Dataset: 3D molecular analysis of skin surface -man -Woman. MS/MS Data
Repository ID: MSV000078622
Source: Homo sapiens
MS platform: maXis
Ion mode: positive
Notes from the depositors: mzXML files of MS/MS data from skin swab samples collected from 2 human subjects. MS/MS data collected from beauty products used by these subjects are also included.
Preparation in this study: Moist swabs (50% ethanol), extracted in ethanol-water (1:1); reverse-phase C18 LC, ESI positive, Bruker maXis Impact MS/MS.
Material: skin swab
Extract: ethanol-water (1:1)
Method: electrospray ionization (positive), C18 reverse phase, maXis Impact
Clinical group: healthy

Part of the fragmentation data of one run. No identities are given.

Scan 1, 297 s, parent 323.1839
323.187/100
321.162/59
307.190/52
303.154/91
290.199/50
285.279/46
247.107/50
245.074/54
223.136/56
217.088/61
214.192/51
211.133/54
133.102/52
107.012/47

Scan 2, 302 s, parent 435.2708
435.275/100
433.251/37
433.202/28
432.018/24
416.307/26
364.386/26
335.096/23
320.189/25
303.201/27
299.218/26
264.115/27
255.149/23
111.084/25
105.071/22

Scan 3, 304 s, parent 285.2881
285.289/100
250.188/21
247.174/29
242.250/30
241.239/76
230.113/30
216.075/23
215.183/30
187.146/24
164.088/24
155.102/30
149.140/30
137.092/26
91.055/27

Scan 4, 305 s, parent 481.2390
481.243/100
479.348/48
479.298/61
461.334/42
461.185/45
453.226/37
397.166/37
377.183/38
294.145/37
281.170/36
250.151/45
239.156/39
216.915/38
211.136/53

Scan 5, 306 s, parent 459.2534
457.219/71
441.252/83
440.236/86
439.215/100
412.758/93
405.147/98
385.165/73
289.189/69
268.872/81
227.130/75
221.145/76
220.997/73
218.134/73
192.044/78

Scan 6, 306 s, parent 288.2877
288.288/100
286.306/10
244.140/9
241.108/12
205.160/8
200.075/8
197.099/10
195.916/7
194.909/9
193.176/10
131.098/10
121.100/8
120.925/8
101.061/9

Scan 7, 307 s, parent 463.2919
463.295/100
461.247/55
428.225/47
426.275/45
403.194/48
365.139/43
262.197/49
259.244/45
225.111/57
211.130/53
208.092/48
203.042/45
185.093/44
121.888/51

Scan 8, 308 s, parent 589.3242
587.318/83
587.275/100
582.578/98
517.322/87
474.204/84
452.243/79
436.249/73
401.262/83
329.166/78
312.159/81
311.193/86
265.086/71
261.109/78
131.089/83

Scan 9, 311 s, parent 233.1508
233.148/89
231.165/81
218.984/11
215.189/87
215.166/81
195.176/70
191.823/13
180.070/74
140.117/100

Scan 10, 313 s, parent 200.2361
200.237/100
198.112/8
182.958/8
160.909/11
158.953/10
158.006/12
155.107/12
130.970/7
112.882/14
95.054/9
94.054/11

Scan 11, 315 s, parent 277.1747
277.177/100
275.175/18
275.147/28
247.802/25
241.176/27
239.103/18
219.099/20
194.101/29
187.073/15
163.016/15
143.090/30
119.085/25
109.100/24
99.985/22

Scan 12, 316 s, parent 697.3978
695.744/64
695.344/100
694.944/78
694.408/84
693.901/76
690.441/55
685.414/59
619.487/60
518.360/55
502.313/52
478.205/57
305.180/60
303.201/53
280.159/52

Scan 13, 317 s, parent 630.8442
628.364/100
627.293/61
620.363/62
601.977/65
560.868/64
550.738/77
523.643/70
517.304/71
472.174/65
385.223/68
365.134/66
319.204/65
267.126/60
227.126/69

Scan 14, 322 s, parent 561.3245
559.319/100
543.306/89
525.303/91
415.236/80
401.224/88
388.232/82
387.236/52
373.214/45
370.233/59
369.223/62
355.203/72
245.141/73
227.126/52
213.113/49

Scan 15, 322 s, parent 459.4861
459.487/28
457.273/14
443.273/13
441.297/15
440.721/18
438.221/19
399.478/22
291.183/13
265.135/17
231.252/35
230.247/100
205.083/23
125.097/15
119.087/16

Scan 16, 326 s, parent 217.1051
217.104/100
215.140/30
215.081/50
201.160/58
201.036/39
189.104/40
163.199/26
160.987/37
153.937/49
111.124/49

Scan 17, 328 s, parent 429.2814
429.281/100
422.229/20
412.386/23
409.252/24
401.191/24
387.243/38
375.195/31
367.929/25
345.102/24
319.890/35
314.153/31
307.200/24
275.115/23
107.966/20

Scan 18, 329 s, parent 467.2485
467.253/100
451.264/46
448.253/31
415.391/36
405.167/28
381.047/43
261.753/36
257.073/34
248.140/34
237.159/34
237.113/29
227.140/32
215.172/27
166.101/39

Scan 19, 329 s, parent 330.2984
328.185/18
295.280/20
294.279/100
275.161/21
264.271/25
259.244/18
251.189/19
248.921/18
247.178/16
225.075/20
161.134/16
149.133/16
117.074/17
107.080/19

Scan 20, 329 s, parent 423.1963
423.202/100
420.730/21
420.285/18
411.998/18
404.230/20
393.214/16
371.256/18
365.139/18
329.686/18
292.277/17
261.100/20
226.160/18
183.125/17
153.022/21

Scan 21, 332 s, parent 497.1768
497.173/100
495.289/47
495.237/37
489.706/36
443.289/41
426.147/35
403.221/43
337.099/39
283.152/35
263.120/34
159.071/37
147.076/38
146.042/38
131.052/37

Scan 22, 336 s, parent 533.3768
531.329/78
513.328/78
503.004/90
497.311/90
425.298/78
425.253/75
408.241/97
365.139/69
335.300/100
322.187/83
287.121/73
275.122/75
271.096/73
121.081/90

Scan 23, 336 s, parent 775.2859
775.291/100
773.430/19
439.222/22
439.193/21
357.671/25
346.149/22
332.221/19
290.205/22
253.147/19
247.068/34
227.113/19
155.105/20
120.086/20
108.088/18

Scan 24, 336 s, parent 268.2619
268.259/100
261.184/27
253.911/36
213.162/30
196.181/23
181.097/41
180.099/35
154.093/25
153.091/30
149.096/31
137.127/34
109.104/35
95.091/29
85.939/34

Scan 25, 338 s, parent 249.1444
249.144/100
247.081/27
232.851/28
231.175/27
231.147/32
209.949/29
205.194/29
156.970/33
148.109/35
144.036/27
135.056/32
132.923/33
130.913/35
105.033/35

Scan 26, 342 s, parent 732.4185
732.422/100
730.458/26
716.383/28
698.875/23
459.847/27
437.210/23
393.219/24
365.238/23
334.207/27
249.109/27
247.178/24
226.055/24
207.063/30
150.133/24

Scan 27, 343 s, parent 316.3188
316.323/100
299.177/9
295.128/10
261.212/9
259.023/10
235.785/10
232.911/12
211.792/14
209.127/11
205.157/9
194.134/10
182.947/11
127.044/10
106.087/10

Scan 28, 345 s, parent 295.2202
277.214/100
259.215/52
257.240/77
239.250/48
205.163/56
179.146/56
135.121/49
135.081/38
122.103/42
117.071/43
115.000/41
106.069/40
101.063/40
99.899/64

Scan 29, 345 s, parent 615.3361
613.358/42
604.346/37
597.307/40
579.312/100
455.797/36
428.227/34
386.066/37
337.113/37
290.073/33
288.816/35
260.013/37
227.131/44
199.169/33
125.102/37

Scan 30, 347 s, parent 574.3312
572.704/53
569.024/49
555.310/100
554.978/52
537.298/48
522.741/66
471.197/46
433.236/44
385.219/61
384.199/53
367.192/43
296.364/47
234.141/43
227.130/67

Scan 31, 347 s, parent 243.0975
243.100/100
234.141/11
227.200/22
225.180/15
221.036/15
214.023/18
211.958/17
208.840/11
207.115/24
207.092/19
191.143/20
188.117/16
183.179/21
141.097/18

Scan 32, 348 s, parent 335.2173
335.221/100
333.248/7
319.229/14
316.171/14
313.201/12
312.149/12
296.111/18
280.233/9
235.174/17
225.108/15
177.043/15
163.108/15
151.897/2
115.056/12

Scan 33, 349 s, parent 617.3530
615.340/36
599.339/39
585.310/43
581.328/69
571.372/37
430.248/36
429.244/100
417.226/39
411.238/55
397.222/39
322.269/36
300.294/36
153.094/45
125.102/35

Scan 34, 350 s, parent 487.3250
487.323/100
430.729/59
428.328/53
393.166/50
365.132/64
360.189/55
353.140/89
330.188/51
329.111/51
311.211/49
297.218/62
292.168/51
181.118/60
131.084/50

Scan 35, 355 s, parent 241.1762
241.177/100
205.154/22
201.177/27
179.187/45
163.077/37
153.094/39
123.080/17

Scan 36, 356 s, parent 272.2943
272.295/100
270.316/17
250.950/9
234.244/18
231.989/9
211.106/20
158.958/16
147.115/22
132.173/11
113.096/13
104.023/2

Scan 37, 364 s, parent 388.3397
388.339/100
386.325/15
371.253/10
359.219/12
326.020/15
279.160/11
279.074/12
270.244/13
269.247/34
193.118/12
190.944/10
187.097/11
187.013/10
126.070/12

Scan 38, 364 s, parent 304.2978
304.296/100
287.165/7
285.285/6
282.104/6
263.146/7
257.015/7
213.236/5
212.241/11
174.960/5
160.102/8
146.868/6
134.171/6
118.994/8
91.057/7

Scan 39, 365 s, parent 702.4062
702.406/100
699.921/50
699.426/21
691.415/15
685.392/18
682.888/15
678.235/15
652.739/15
608.689/15
386.231/16
373.230/16
337.099/24
273.147/15
266.007/15

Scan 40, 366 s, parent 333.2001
333.199/100
331.241/23
331.172/23
331.144/15
315.187/17
276.202/25
275.072/18
213.156/29
205.194/5
200.900/23
196.131/22

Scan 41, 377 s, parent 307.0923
307.091/100
305.302/26
305.149/31
300.939/34
291.195/63
261.180/26
258.853/29
242.203/18
203.039/26
198.140/26
168.815/27
163.078/28
143.111/35

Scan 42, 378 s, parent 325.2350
325.234/70
323.274/43
309.237/38
286.284/33
285.279/100
283.883/37
269.140/34
203.175/38
179.040/38
177.786/37
140.120/35
137.132/51
109.067/37
98.996/33

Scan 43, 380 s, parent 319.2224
319.223/100
317.325/10
317.210/11
317.162/11
317.112/12
302.214/12
301.220/25
286.936/13
281.186/11
254.285/12
217.135/14
163.115/12
131.082/12
98.854/12

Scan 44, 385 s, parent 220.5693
201.076/100
195.012/59
191.057/93
176.977/91
161.093/87
139.085/91
130.006/50
107.084/91

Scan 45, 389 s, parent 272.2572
272.255/100
270.314/25
269.156/18
255.242/38
254.262/21
254.224/21
235.202/15
203.070/21
197.194/22
187.986/16
187.967/17
158.963/23
137.092/22
117.069/19

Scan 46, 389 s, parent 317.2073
317.206/100
315.212/9
298.183/10
283.239/10
277.189/7
257.156/11
207.929/7
195.089/12
149.061/11

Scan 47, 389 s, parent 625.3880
625.387/100
608.979/69
597.837/68
407.333/61
318.166/59
313.271/59
309.174/68
299.232/62
287.310/66
286.312/74
279.121/66
209.130/61
199.085/59
121.072/59

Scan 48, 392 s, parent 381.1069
381.112/100
379.249/13
372.374/12
365.211/14
361.191/11
345.804/13
343.226/11
327.258/15
316.011/13
310.049/15
237.217/13
231.956/15
173.130/16
106.039/22

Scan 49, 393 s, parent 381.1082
381.110/100
379.234/27
379.207/18
379.172/22
379.118/25
371.161/17
358.137/33
336.277/27
321.240/19
307.091/24
271.148/28
269.208/31
129.064/28
99.056/17

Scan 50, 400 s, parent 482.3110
482.304/100
402.365/13
376.051/9
285.274/11
284.266/21
283.261/36
241.136/10
223.141/11
221.166/12
212.886/10
210.826/10
155.070/9
131.084/15
123.887/12

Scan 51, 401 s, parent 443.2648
385.184/15
365.116/14
364.316/29
363.313/100
306.886/16
273.214/15
243.208/15
195.129/19
177.112/14
148.000/14
133.087/14
121.105/17
111.117/15
85.029/16

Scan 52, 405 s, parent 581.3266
581.326/100
579.390/13
579.333/10
564.635/11
481.002/11
467.303/10
407.236/10
333.203/10
301.141/11
265.141/12
255.925/12
223.147/11
222.051/15
91.059/10

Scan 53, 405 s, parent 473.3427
473.341/100
471.328/29
471.276/26
453.335/23
426.151/28
424.846/24
393.284/26
365.283/22
339.155/20
323.141/21
253.143/20
245.154/20
210.061/28
113.134/24

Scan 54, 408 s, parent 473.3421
473.344/100
471.742/27
426.329/21
415.334/23
383.155/31
362.349/23
360.178/23
333.193/25
305.145/23
303.239/21
290.199/23
283.176/28
277.229/21
177.104/27

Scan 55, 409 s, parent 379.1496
379.152/100
377.314/9
377.276/10
363.263/10
353.198/9
340.187/13
330.159/9
321.202/9
308.202/11
291.818/13
281.143/13
267.028/9
249.833/12
239.753/11

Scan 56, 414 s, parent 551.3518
551.351/100
549.369/32
549.327/27
548.359/17
513.811/12
509.323/12
509.081/13
481.270/13
465.252/17
407.249/12
366.167/12
326.165/13
217.106/14
211.136/17

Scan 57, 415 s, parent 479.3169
479.317/31
477.788/24
477.326/32
477.311/26
477.298/42
477.268/56
476.826/40
476.791/26
476.296/35
454.260/43
446.790/32
446.285/100
395.225/32
384.223/24

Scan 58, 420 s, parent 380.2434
380.245/100
378.742/8
378.262/7
377.759/7
377.248/7
369.746/5
369.262/6
362.224/6
336.325/6
302.051/7
297.245/6
284.705/5
281.173/7
245.226/6

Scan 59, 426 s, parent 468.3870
465.276/39
452.355/36
451.360/100
415.329/40
399.310/40
384.180/40
283.209/48
283.174/67
257.232/38
191.118/39
169.190/36
161.125/43
136.927/39
133.093/50

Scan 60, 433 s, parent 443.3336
443.333/100
441.182/4
440.294/3
399.736/3
390.979/3
383.319/3
365.664/3
321.990/3
313.247/3
288.725/3
261.080/3
255.247/3
229.193/3
107.070/3

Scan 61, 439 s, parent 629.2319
629.234/100
627.431/35
627.380/26
626.855/22
626.336/23
615.870/24
603.726/29
505.324/26
459.318/23
436.698/21
345.183/22
325.198/21
169.120/23
147.081/23

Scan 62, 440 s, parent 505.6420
503.987/71
503.657/61
503.334/100
498.831/82
489.306/63
476.822/56
471.806/54
471.400/86
449.784/56
439.215/54
439.191/58
243.049/54
237.119/53
202.161/54

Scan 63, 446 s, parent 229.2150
229.213/100
201.135/42
169.123/33
125.099/22
103.076/25

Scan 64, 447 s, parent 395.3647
395.365/100
377.376/19
368.154/20
350.119/16
274.251/15
227.188/15
195.142/17
195.123/18
190.969/16
169.100/15
145.099/16
133.099/18
131.084/19
129.071/16

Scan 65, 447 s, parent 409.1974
409.201/100
407.233/10
389.324/10
367.246/17
347.168/10
327.928/9
311.253/10
309.297/9
295.981/12
258.220/9
254.161/10
246.959/12
171.125/11
117.074/10

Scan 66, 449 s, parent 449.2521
449.250/21
428.880/6
409.197/8
381.174/9
371.306/13
370.301/13
369.295/100
362.315/7
267.982/9
265.138/8
241.937/8
181.791/8
174.095/7
105.002/9

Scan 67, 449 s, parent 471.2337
471.238/100
468.366/17
454.349/14
453.369/16
410.177/14
333.752/18
330.130/14
313.253/14
287.195/14
268.098/13
257.149/17
244.217/16
195.100/17
119.087/13

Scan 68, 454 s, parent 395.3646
395.365/100
377.709/13
319.274/15
240.110/25
199.144/22
156.098/13
151.196/16
149.028/15
147.106/12
145.097/15
133.102/12
119.085/13
117.065/19
105.071/14

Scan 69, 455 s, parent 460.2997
460.298/100
458.419/25
458.324/29
449.310/16
441.335/15
410.202/16
340.343/16
233.188/16
219.104/18
168.947/16
151.069/18
139.118/19
132.994/16
131.082/22

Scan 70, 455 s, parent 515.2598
515.260/100
511.971/14
485.698/19
438.746/13
435.362/16
376.286/14
360.268/14
351.740/13
350.754/19
350.253/74
313.200/17
281.046/13
221.068/14
142.939/18

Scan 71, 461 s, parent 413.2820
413.284/100
411.323/21
411.295/22
411.248/23
397.781/22
397.316/24
394.390/24
369.128/21
353.193/22
351.300/22
311.294/24
297.698/24
269.185/26
204.030/21

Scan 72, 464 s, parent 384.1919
384.192/100
374.798/4
334.837/5
316.715/6
307.751/5
298.957/4
281.153/5
275.809/5
272.070/16
272.040/4
228.083/4
146.825/4
121.050/4
84.872/4

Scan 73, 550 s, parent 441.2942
439.348/100
439.278/32
438.398/25
438.369/42
401.308/27
371.286/26
317.174/23
311.138/31
308.888/45
272.248/24
260.889/27
252.012/27
226.944/48
99.082/32

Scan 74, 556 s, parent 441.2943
441.296/100
439.508/5
426.336/8
421.349/5
419.460/10
343.029/7
321.822/5
315.148/10
309.282/9
306.902/8
279.183/5
272.907/9
112.118/8
90.975/7

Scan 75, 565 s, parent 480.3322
480.335/100
478.578/10
478.291/10
477.372/8
469.349/18
410.141/6
409.319/8
383.365/7
362.997/10
317.701/6
289.121/8
270.329/7
268.148/7
129.057/9

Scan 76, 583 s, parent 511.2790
509.597/100
509.336/39
508.592/50
508.385/44
383.199/37
298.335/35
291.281/40
268.301/40
242.929/36
226.967/47
193.201/35
175.034/44
142.940/71
105.069/36

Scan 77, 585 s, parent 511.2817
511.276/26
509.311/45
508.834/29
508.571/75
474.326/37
470.355/32
470.318/34
453.773/32
420.301/30
305.093/33
242.925/26
226.948/40
158.963/33
142.939/100

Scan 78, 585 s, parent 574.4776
574.476/100
571.401/25
571.348/24
571.034/32
537.899/30
383.319/30
345.202/31
317.169/20
298.350/20
282.279/26
273.128/22
235.159/26
226.960/20
164.920/22

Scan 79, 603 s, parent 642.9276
642.929/100
639.930/39
634.753/46
607.414/43
606.889/35
598.402/34
544.673/33
499.160/31
486.295/43
421.245/36
389.885/32
362.107/32
270.212/34
220.932/32
